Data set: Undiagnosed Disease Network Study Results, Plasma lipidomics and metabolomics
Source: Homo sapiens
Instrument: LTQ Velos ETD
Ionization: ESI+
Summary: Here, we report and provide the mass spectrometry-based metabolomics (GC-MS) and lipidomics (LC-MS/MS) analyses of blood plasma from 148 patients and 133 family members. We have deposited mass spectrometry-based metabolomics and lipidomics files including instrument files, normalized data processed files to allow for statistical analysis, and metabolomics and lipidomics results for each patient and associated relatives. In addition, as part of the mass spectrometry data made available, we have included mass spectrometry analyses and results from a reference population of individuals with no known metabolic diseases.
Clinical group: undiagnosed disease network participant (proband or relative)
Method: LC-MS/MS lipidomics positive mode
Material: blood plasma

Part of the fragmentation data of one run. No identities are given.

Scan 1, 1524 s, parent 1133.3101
n	peak_mz	Relative
1	149.045	100
2	221.084	95
3	222.085	46
4	223.080	48
5	225.043	72
6	281.051	68
7	282.051	44
8	283.048	42
9	285.010	37
10	299.061	48
11	341.017	49
12	342.018	40
13	343.015	65
14	355.069	46
15	356.069	34
16	357.067	57
17	359.029	43
18	361.025	41

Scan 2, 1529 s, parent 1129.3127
n	peak_mz	Relative
1	147.065	18
2	149.045	69
3	221.084	100
4	225.043	63
5	239.095	24
6	267.000	22
7	281.051	76
8	282.050	26
9	285.009	38
10	299.061	63
11	341.017	60
12	342.018	28
13	343.015	22
14	355.069	69
15	356.069	29
16	357.066	20
17	359.027	42
18	400.981	18

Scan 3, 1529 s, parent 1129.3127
n	peak_mz	Relative
1	147.065	30
2	149.045	83
3	207.033	22
4	221.084	100
5	225.042	66
6	239.094	29
7	281.051	95
8	282.050	35
9	285.009	44
10	299.061	63
11	341.016	80
12	342.018	27
13	355.070	79
14	356.070	40
15	359.027	51
16	360.026	21
17	400.984	21
18	415.036	22

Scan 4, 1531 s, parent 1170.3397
n	peak_mz	Relative
1	335.260	28
2	481.126	51
3	721.518	24
4	762.290	40
5	852.832	40
6	919.523	43
7	952.877	24
8	997.645	24
9	1082.893	94
10	1112.140	26
11	1122.662	26
12	1128.258	23
13	1130.838	83
14	1135.915	40
15	1141.722	31
16	1142.557	38
17	1153.733	22
18	1155.183	100

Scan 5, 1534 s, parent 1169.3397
n	peak_mz	Relative
1	503.349	13
2	719.530	15
3	751.941	18
4	836.965	18
5	851.540	18
6	936.134	18
7	1038.828	20
8	1051.457	16
9	1085.745	20
10	1110.055	39
11	1112.175	18
12	1116.041	38
13	1124.645	15
14	1132.888	23
15	1135.233	14
16	1149.902	19
17	1151.814	100
18	1152.946	57

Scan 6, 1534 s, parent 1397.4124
n	peak_mz	Relative
1	144.144	5
2	167.826	6
3	207.070	7
4	223.064	10
5	237.079	100
6	238.080	17
7	302.094	5
8	324.847	5
9	386.690	5
10	498.070	7
11	648.247	5
12	974.320	5
13	1217.282	6

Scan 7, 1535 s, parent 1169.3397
n	peak_mz	Relative
1	725.175	20
2	835.640	20
3	840.708	14
4	995.202	29
5	995.873	13
6	1037.725	21
7	1069.413	28
8	1107.258	23
9	1109.143	48
10	1110.016	19
11	1120.893	12
12	1126.246	18
13	1133.163	13
14	1135.680	14
15	1150.658	83
16	1151.508	100
17	1152.243	48
18	1159.909	25

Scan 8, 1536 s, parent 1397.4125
n	peak_mz	Relative
1	95.010	5
2	101.024	5
3	104.857	5
4	118.097	5
5	163.141	5
6	171.129	5
7	223.064	12
8	237.079	100
9	237.832	5
10	238.080	14
11	275.122	6
12	311.094	7
13	363.104	5
14	472.297	5
15	563.447	6
16	567.452	5
17	606.477	5
18	799.989	5

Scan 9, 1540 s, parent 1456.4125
n	peak_mz	Relative
1	123.908	7
2	153.942	8
3	223.064	14
4	237.079	100
5	238.079	17
6	311.095	9
7	410.945	8
8	463.685	7
9	603.231	7
10	607.391	7
11	624.406	7
12	745.146	7
13	814.044	7
14	884.981	9
15	1100.653	7
16	1211.008	8
17	1350.253	7
18	1433.654	7

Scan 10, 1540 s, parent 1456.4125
n	peak_mz	Relative
1	354.996	5
2	428.991	5
3	1406.845	15
4	1408.121	100

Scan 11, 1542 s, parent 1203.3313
n	peak_mz	Relative
1	149.045	100
2	207.032	25
3	221.084	88
4	225.043	63
5	239.094	27
6	266.998	25
7	281.051	82
8	282.052	31
9	285.009	31
10	299.061	65
11	300.061	19
12	341.018	65
13	342.018	28
14	355.070	56
15	356.069	20
16	359.028	39
17	400.984	24
18	415.036	25

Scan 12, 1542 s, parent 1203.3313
n	peak_mz	Relative
1	147.066	26
2	149.045	68
3	207.032	23
4	221.084	100
5	225.042	56
6	239.095	21
7	266.998	23
8	281.051	82
9	282.052	22
10	285.010	38
11	299.061	49
12	341.017	66
13	342.018	29
14	355.069	62
15	356.070	22
16	359.028	45
17	360.029	21
18	415.036	21

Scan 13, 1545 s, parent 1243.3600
n	peak_mz	Relative
1	357.087	20
2	400.000	25
3	653.356	13
4	959.662	22
5	1023.059	100
6	1039.204	18
7	1043.697	24
8	1168.847	25
9	1169.716	58
10	1172.147	11
11	1183.007	56
12	1186.230	18
13	1190.570	29
14	1191.646	32
15	1196.727	17
16	1225.337	77
17	1226.136	85
18	1234.056	80

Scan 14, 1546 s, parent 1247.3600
n	peak_mz	Relative
1	885.744	63
2	896.579	39
3	1023.552	22
4	1047.550	34
5	1099.124	13
6	1169.807	21
7	1196.305	20
8	1206.750	44
9	1230.063	100

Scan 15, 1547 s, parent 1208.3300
n	peak_mz	Relative
1	281.022	40
2	283.042	36
3	341.942	41
4	342.907	29
5	355.051	57
6	355.993	46
7	356.981	47
8	357.955	39
9	358.990	43
10	429.049	50
11	430.020	47
12	431.020	100
13	431.996	67
14	433.019	49
15	504.088	27
16	505.084	48
17	506.097	45
18	507.114	34

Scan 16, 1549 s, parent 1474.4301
n	peak_mz	Relative
1	1202.450	5
2	1416.468	4
3	1424.072	12
4	1425.220	100

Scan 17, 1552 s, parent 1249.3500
n	peak_mz	Relative
1	582.343	20
2	585.396	23
3	900.779	40
4	961.918	33
5	967.989	28
6	977.698	28
7	1085.271	25
8	1147.102	37
9	1187.374	25
10	1188.908	40
11	1190.029	25
12	1190.765	33
13	1192.271	36
14	1200.269	78
15	1209.044	41
16	1231.020	100
17	1232.156	51
18	1232.987	60

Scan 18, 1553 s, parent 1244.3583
n	peak_mz	Relative
1	281.032	5
2	590.022	12
3	609.361	10
4	881.614	18
5	998.909	6
6	1112.719	11
7	1122.084	7
8	1141.728	19
9	1156.873	28
10	1180.717	7
11	1184.706	15
12	1187.517	31
13	1203.923	7
14	1206.717	9
15	1209.642	10
16	1213.903	5
17	1226.968	100
18	1227.957	40

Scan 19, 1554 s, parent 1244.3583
n	peak_mz	Relative
1	340.971	8
2	796.456	6
3	797.773	21
4	883.953	5
5	895.911	28
6	896.792	15
7	932.707	5
8	946.682	15
9	982.152	18
10	1084.710	14
11	1111.853	4
12	1186.457	6
13	1209.050	8
14	1226.115	100
15	1227.184	36

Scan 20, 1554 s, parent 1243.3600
n	peak_mz	Relative
1	387.255	8
2	814.896	7
3	826.181	7
4	842.813	13
5	909.717	7
6	994.243	5
7	1129.263	6
8	1156.084	5
9	1180.145	6
10	1182.184	6
11	1183.076	15
12	1184.115	12
13	1184.912	8
14	1206.929	7
15	1224.990	98
16	1226.053	100
17	1227.054	12
18	1237.819	7

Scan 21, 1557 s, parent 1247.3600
n	peak_mz	Relative
1	309.364	14
2	767.511	17
3	897.715	22
4	898.852	38
5	908.886	14
6	955.947	21
7	980.073	13
8	1104.139	25
9	1162.220	22
10	1185.272	12
11	1186.704	16
12	1187.707	29
13	1193.140	22
14	1205.050	15
15	1215.700	18
16	1221.150	13
17	1229.084	71
18	1230.097	100

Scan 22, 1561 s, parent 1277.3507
n	peak_mz	Relative
1	147.065	25
2	149.045	78
3	207.032	27
4	221.084	100
5	225.043	67
6	239.095	31
7	266.998	31
8	281.051	92
9	282.050	22
10	285.009	40
11	299.061	67
12	341.017	68
13	342.019	20
14	355.069	67
15	356.070	25
16	359.028	43
17	400.983	19
18	415.038	25

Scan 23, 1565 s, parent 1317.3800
n	peak_mz	Relative
1	690.280	47
2	883.953	14
3	954.034	20
4	1160.911	66
5	1187.159	27
6	1214.249	41
7	1227.078	30
8	1228.040	53
9	1257.213	100
10	1258.029	46
11	1259.137	14
12	1260.539	44
13	1264.842	11
14	1272.102	33
15	1282.250	17
16	1299.116	24
17	1300.029	51
18	1305.043	52

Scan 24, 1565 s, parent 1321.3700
n	peak_mz	Relative
1	860.919	8
2	897.926	39
3	912.825	39
4	953.694	53
5	1003.159	100
6	1043.114	47
7	1071.683	22
8	1141.945	52
9	1163.249	24
10	1205.116	22
11	1236.777	15
12	1268.489	48
13	1270.044	35
14	1303.906	33

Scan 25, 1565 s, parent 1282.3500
n	peak_mz	Relative
1	98.012	41
2	106.961	45
3	149.045	100
4	214.146	38
5	221.083	76
6	265.821	40
7	272.794	39
8	281.051	69
9	671.369	47
10	957.221	43

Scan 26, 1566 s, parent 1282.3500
n	peak_mz	Relative
1	281.094	35
2	282.172	24
3	343.145	43
4	355.026	74
5	356.082	65
6	357.142	100
7	358.063	61
8	359.144	37
9	429.110	47
10	430.037	58
11	431.139	62
12	432.190	45
13	433.079	24
14	434.082	27
15	503.154	20
16	505.121	37
17	506.115	30
18	507.047	22

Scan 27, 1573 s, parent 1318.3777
n	peak_mz	Relative
1	403.286	15
2	517.253	18
3	922.837	19
4	934.487	26
5	978.808	14
6	991.974	24
7	993.026	29
8	1043.729	21
9	1092.966	20
10	1157.613	15
11	1243.333	18
12	1258.869	25
13	1260.208	16
14	1266.867	32
15	1270.040	17
16	1286.839	18
17	1300.830	100
18	1302.301	38

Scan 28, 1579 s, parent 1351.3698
n	peak_mz	Relative
1	147.066	26
2	149.044	77
3	207.032	24
4	221.084	100
5	225.043	80
6	239.095	28
7	267.000	29
8	281.051	90
9	282.050	24
10	285.009	46
11	299.061	60
12	341.017	73
13	342.019	26
14	355.070	67
15	359.028	42
16	360.029	23
17	400.983	23
18	415.033	22

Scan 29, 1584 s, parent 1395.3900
n	peak_mz	Relative
1	341.073	19
2	700.355	33
3	802.488	100
4	1097.542	7
5	1107.262	17
6	1144.181	60
7	1209.186	17
8	1236.435	17
9	1239.052	25
10	1291.926	10
11	1309.937	53
12	1359.356	80
13	1371.864	28
14	1377.938	14
15	1378.597	34

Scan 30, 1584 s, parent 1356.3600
n	peak_mz	Relative
1	327.043	27
2	340.963	43
3	342.115	25
4	343.076	25
5	344.075	41
6	355.072	44
7	356.192	60
8	357.090	94
9	358.261	50
10	429.183	44
11	430.148	75
12	431.147	100
13	432.171	69
14	433.140	36
15	503.167	49
16	504.392	31
17	505.234	45
18	506.053	22

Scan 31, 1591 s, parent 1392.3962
n	peak_mz	Relative
1	459.073	15
2	476.540	16
3	724.531	10
4	743.507	23
5	939.175	6
6	973.845	8
7	1066.097	8
8	1161.970	5
9	1195.128	17
10	1244.227	18
11	1278.543	13
12	1311.646	4
13	1321.856	42
14	1344.224	7
15	1354.171	7
16	1367.145	12
17	1374.955	100
18	1376.003	18

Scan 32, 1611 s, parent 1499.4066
n	peak_mz	Relative
1	325.039	18
2	325.986	12
3	326.959	7
4	341.055	24
5	342.087	18
6	355.046	79
7	356.043	28
8	401.967	8
9	415.015	8
10	428.963	100
11	430.157	25
12	502.531	8
13	503.191	18
14	504.051	23
15	577.205	8
16	1094.187	8
17	1170.472	7
18	1466.287	8

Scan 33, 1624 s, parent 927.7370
n	peak_mz	Relative
1	597.464	10
2	598.511	2
3	601.460	3
4	604.507	2
5	605.492	2
6	623.474	35
7	624.490	5
8	625.502	2
9	645.473	30
10	646.538	6
11	647.485	39
12	648.466	7
13	671.484	17
14	672.528	3
15	909.750	5
16	927.728	100

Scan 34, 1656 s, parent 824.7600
n	peak_mz	Relative
1	523.461	26
2	524.419	72
3	525.411	74
4	549.509	26
5	550.449	88
6	551.430	100
7	552.447	23
8	553.452	26
9	577.508	12
10	578.476	48
11	579.469	56
12	807.622	21

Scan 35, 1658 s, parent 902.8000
n	peak_mz	Relative
1	601.558	28
2	602.558	90
3	603.554	100
4	604.551	37
5	605.546	40
6	867.783	9
7	884.839	12
8	885.779	74

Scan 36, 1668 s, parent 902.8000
n	peak_mz	Relative
1	577.560	5
2	578.530	9
3	579.524	7
4	600.584	9
5	601.533	29
6	602.548	63
7	603.536	72
8	604.565	37
9	605.557	35
10	606.615	5
11	607.552	5
12	628.565	6
13	629.536	8
14	867.768	12
15	884.760	14
16	885.779	100

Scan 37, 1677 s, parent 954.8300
n	peak_mz	Relative
1	333.255	6
2	603.529	13
3	604.557	20
4	605.564	18
5	606.562	19
6	607.545	10
7	631.591	8
8	632.574	14
9	633.568	10
10	651.578	6
11	652.570	17
12	653.548	20
13	654.549	32
14	655.547	23
15	671.551	9
16	680.573	5
17	936.807	57
18	937.785	100

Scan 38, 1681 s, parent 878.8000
n	peak_mz	Relative
1	577.641	40
2	578.572	100
3	579.463	54
4	603.607	17
5	604.568	50
6	605.496	32
7	860.726	10
8	861.737	12

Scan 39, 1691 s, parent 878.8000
n	peak_mz	Relative
1	576.465	8
2	577.504	39
3	578.475	98
4	579.443	100
5	580.457	10
6	581.532	9
7	603.466	14
8	604.479	50
9	605.469	58
10	861.690	24

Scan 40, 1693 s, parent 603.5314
n	peak_mz	Relative
1	135.051	11
2	149.070	10
3	151.111	4
4	163.114	7
5	245.209	6
6	247.245	25
7	263.221	11
8	265.247	100
9	319.304	20
10	321.288	21
11	339.307	46
12	341.337	9
13	529.505	21
14	547.521	7
15	603.527	71

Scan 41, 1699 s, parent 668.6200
n	peak_mz	Relative
1	369.258	49
2	370.283	100
3	371.298	77
4	651.656	8

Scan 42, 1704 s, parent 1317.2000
n	peak_mz	Relative
1	766.381	11
2	880.824	12
3	948.540	20
4	969.694	8
5	1036.836	14
6	1147.257	14
7	1180.896	8
8	1227.728	10
9	1230.014	10
10	1257.558	42
11	1267.015	9
12	1269.031	8
13	1270.606	10
14	1271.399	13
15	1273.940	9
16	1298.856	100
17	1299.945	33
18	1308.860	13

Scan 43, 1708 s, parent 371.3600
n	peak_mz	Relative
1	135.062	44
2	136.035	53
3	148.068	41
4	161.020	45
5	162.117	62
6	190.172	45
7	204.192	48
8	216.224	41
9	234.206	58
10	235.282	39
11	244.218	100
12	245.215	64
13	258.281	43
14	259.237	52
15	260.245	68
16	261.281	44
17	275.281	39
18	288.305	54

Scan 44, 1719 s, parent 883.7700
n	peak_mz	Relative
1	577.527	11
2	579.552	13
3	580.552	5
4	581.564	5
5	599.519	100
6	600.524	9
7	601.500	87
8	602.495	6
9	605.565	10
10	627.520	82
11	628.578	6

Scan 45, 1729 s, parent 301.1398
n	peak_mz	Relative
1	95.133	33
2	135.094	21
3	139.025	17
4	162.161	18
5	166.181	21
6	189.098	25
7	195.111	17
8	197.200	18
9	203.842	19
10	211.182	28
11	212.254	17
12	225.140	23
13	240.285	100
14	241.086	16
15	246.986	18
16	256.251	26
17	283.179	94
18	284.002	41

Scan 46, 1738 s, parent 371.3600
n	peak_mz	Relative
1	135.028	33
2	161.059	34
3	162.067	41
4	190.107	34
5	204.125	36
6	216.137	39
7	230.151	33
8	234.178	37
9	243.175	42
10	244.171	100
11	245.189	40
12	258.167	56
13	259.199	39
14	260.189	65
15	261.189	32
16	274.195	58
17	288.244	49
18	289.230	34

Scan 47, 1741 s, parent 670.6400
n	peak_mz	Relative
1	295.334	4
2	303.256	100
3	369.230	14
4	370.415	33
5	371.397	31
6	480.444	4
7	555.542	15
8	612.361	4
9	652.599	18
10	653.606	10

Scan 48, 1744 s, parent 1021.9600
n	peak_mz	Relative
1	369.291	78
2	370.282	100
3	371.285	30
4	650.554	13
5	651.622	33
6	652.546	52
7	653.574	40
8	690.665	14
9	691.611	15
10	699.708	11
11	704.616	11
12	732.693	19
13	733.567	20
14	738.688	31
15	739.662	51
16	744.693	12
17	813.691	13
18	1004.011	11

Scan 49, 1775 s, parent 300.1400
n	peak_mz	Relative
1	136.113	9
2	142.082	14
3	168.040	8
4	182.096	15
5	198.995	4
6	201.092	4
7	209.753	7
8	223.170	10
9	242.137	8
10	252.252	6
11	254.162	9
12	264.028	6
13	282.209	71
14	283.154	100

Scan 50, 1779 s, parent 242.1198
n	peak_mz	Relative
1	98.090	19
2	128.076	8
3	156.137	5
4	160.075	5
5	169.033	21
6	178.109	6
7	182.013	100
8	183.076	17
9	184.204	7
10	196.204	22
11	198.203	12
12	200.006	30
13	207.082	8
14	211.999	5
15	214.183	5
16	223.049	8
17	224.143	79
18	225.200	31

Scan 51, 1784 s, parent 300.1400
n	peak_mz	Relative
1	80.907	4
2	97.022	5
3	99.079	7
4	114.106	9
5	128.157	5
6	129.087	15
7	156.101	6
8	175.156	5
9	234.079	17
10	240.226	8
11	255.206	21
12	256.254	5
13	256.859	24
14	258.243	15
15	265.173	6
16	281.708	11
17	282.829	100

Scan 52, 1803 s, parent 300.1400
n	peak_mz	Relative
1	142.182	10
2	151.960	19
3	159.139	30
4	167.017	16
5	168.043	32
6	186.210	14
7	190.140	27
8	191.188	11
9	200.075	16
10	212.071	20
11	228.781	10
12	239.273	32
13	239.973	16
14	245.154	27
15	264.122	30
16	264.942	25
17	282.046	21
18	283.184	100

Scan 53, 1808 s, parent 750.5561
n	peak_mz	Relative
1	369.303	18
2	373.212	16
3	494.416	18
4	614.170	37
5	626.555	34
6	646.555	14
7	648.671	16
8	663.452	21
9	664.409	17
10	665.214	28
11	679.535	17
12	689.859	24
13	690.689	45
14	692.283	55
15	715.594	18
16	731.772	23
17	732.630	100
18	733.586	27

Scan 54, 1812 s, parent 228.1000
n	peak_mz	Relative
1	84.097	8
2	112.062	11
3	114.039	9
4	133.924	9
5	156.183	18
6	168.187	53
7	169.121	36
8	170.118	24
9	172.117	13
10	175.174	23
11	182.072	36
12	183.980	8
13	186.073	27
14	187.068	47
15	192.149	58
16	193.178	20
17	209.981	100
18	211.066	60

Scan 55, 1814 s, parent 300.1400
n	peak_mz	Relative
1	89.936	4
2	108.997	25
3	114.077	5
4	168.113	11
5	179.107	12
6	182.207	6
7	185.982	10
8	192.075	18
9	194.996	9
10	196.001	26
11	212.177	18
12	212.963	5
13	240.185	100
14	242.074	17
15	265.119	12
16	266.223	17
17	282.153	39
18	283.149	56

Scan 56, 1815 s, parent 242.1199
n	peak_mz	Relative
1	98.095	12
2	123.094	6
3	128.023	5
4	135.086	6
5	137.962	5
6	146.076	5
7	166.129	6
8	169.123	21
9	181.907	100
10	183.092	15
11	184.065	8
12	199.164	6
13	200.244	16
14	205.258	6
15	206.216	6
16	213.042	7
17	224.105	40
18	225.082	26

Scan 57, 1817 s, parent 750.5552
n	peak_mz	Relative
1	390.430	18
2	614.121	16
3	615.151	18
4	620.170	29
5	626.526	26
6	663.416	35
7	665.319	78
8	682.312	15
9	690.316	50
10	691.441	24
11	692.433	65
12	707.420	19
13	714.258	21
14	715.505	35
15	731.658	23
16	732.581	100
17	733.585	37
18	742.132	20

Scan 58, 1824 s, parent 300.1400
n	peak_mz	Relative
1	70.049	8
2	80.918	9
3	111.061	9
4	113.066	11
5	164.880	14
6	171.003	28
7	179.118	11
8	212.097	17
9	225.060	12
10	237.293	13
11	239.158	9
12	240.091	12
13	245.046	17
14	258.273	44
15	264.039	16
16	282.280	36
17	283.160	100
18	296.908	16

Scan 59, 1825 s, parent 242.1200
n	peak_mz	Relative
1	122.161	6
2	127.884	5
3	140.014	4
4	142.104	5
5	153.170	6
6	154.115	5
7	169.093	31
8	170.071	4
9	182.030	100
10	183.073	33
11	184.071	17
12	185.140	8
13	196.142	16
14	200.051	24
15	206.026	11
16	214.127	8
17	224.165	89
18	225.106	53

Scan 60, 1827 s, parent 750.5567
n	peak_mz	Relative
1	562.536	29
2	578.711	22
3	614.084	34
4	620.298	18
5	626.312	36
6	663.457	46
7	664.484	25
8	665.395	46
9	686.299	17
10	690.031	56
11	691.011	32
12	692.230	83
13	703.381	18
14	704.467	26
15	714.406	29
16	715.412	35
17	732.568	100
18	733.646	37
